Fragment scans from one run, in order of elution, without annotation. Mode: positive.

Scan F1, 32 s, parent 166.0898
91.0527;5
93.0688;4
103.0542;56
104.0570;7
120.0815;100
121.0843;11

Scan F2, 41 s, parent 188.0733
98.9704;6
111.0086;100
115.0526;39
117.0558;24
118.0689;37
119.0774;7
125.0243;8
127.0686;11
139.0031;15
140.0078;7
142.0664;8
143.0715;62
144.0817;18
146.0611;6

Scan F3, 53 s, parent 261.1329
99.0540;5
145.0243;9
149.0573;11
154.0719;6
177.0485;5
261.1329;100

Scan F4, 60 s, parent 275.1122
147.0451;4
217.1069;11
217.9813;7
257.1000;7
275.1117;100

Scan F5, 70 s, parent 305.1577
123.0480;3
146.0633;4
152.0722;2
160.0496;11
165.0886;5
192.0793;7
305.1590;100

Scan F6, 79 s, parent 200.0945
99.0604;4
109.0655;4
112.0759;26
115.0231;5
124.1151;3
126.0945;32
127.0942;4
154.0889;100
155.0943;4

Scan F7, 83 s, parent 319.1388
107.0471;1
123.0580;1
146.0592;2
163.0112;1
177.0551;2
231.0816;1
259.1178;1
261.1304;29
262.1378;3
277.1306;1
284.1218;1
298.2544;1
317.1236;3
319.1366;100

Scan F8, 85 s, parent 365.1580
102.0196;9
123.0323;8
125.0571;8
136.0629;11
144.0909;10
145.0319;23
145.1067;10
177.0551;15
203.0501;9
248.1432;11
305.1606;12
362.2094;16
363.1651;33
365.1530;100

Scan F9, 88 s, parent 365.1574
91.0509;7
117.0350;7
123.1187;6
124.0329;5
145.0282;24
165.0821;4
177.0595;29
214.0648;5
235.0948;7
298.1778;6
305.1535;32
362.2035;8
363.1610;43
365.1589;100

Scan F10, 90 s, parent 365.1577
105.0357;4
117.0340;5
136.0607;4
145.0285;40
149.0633;5
177.0561;45
185.1208;5
229.1189;5
289.1405;5
305.1570;20
306.1297;4
362.2086;4
363.1642;41
365.1581;100

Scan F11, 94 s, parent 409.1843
98.0903;3
109.0322;8
137.0515;6
203.0554;10
211.1463;9
227.1676;5
236.0635;4
251.0743;6
320.1772;5
349.1854;4
365.1569;5
391.1331;6
407.1744;13
409.1835;100

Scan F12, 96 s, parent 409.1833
109.0256;3
124.0400;8
144.0033;3
197.1337;4
203.0518;4
229.1190;3
230.1366;3
253.0851;4
262.1377;5
301.1242;3
391.1577;3
406.2178;4
407.1884;11
409.1844;100

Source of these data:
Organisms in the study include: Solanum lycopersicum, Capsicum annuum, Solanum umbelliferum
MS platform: micrOTOF-Q II
Material: fruit
Extract: ethyl acetate:methanol:water 2:2:1
Data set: 3D Nightshades MTQ
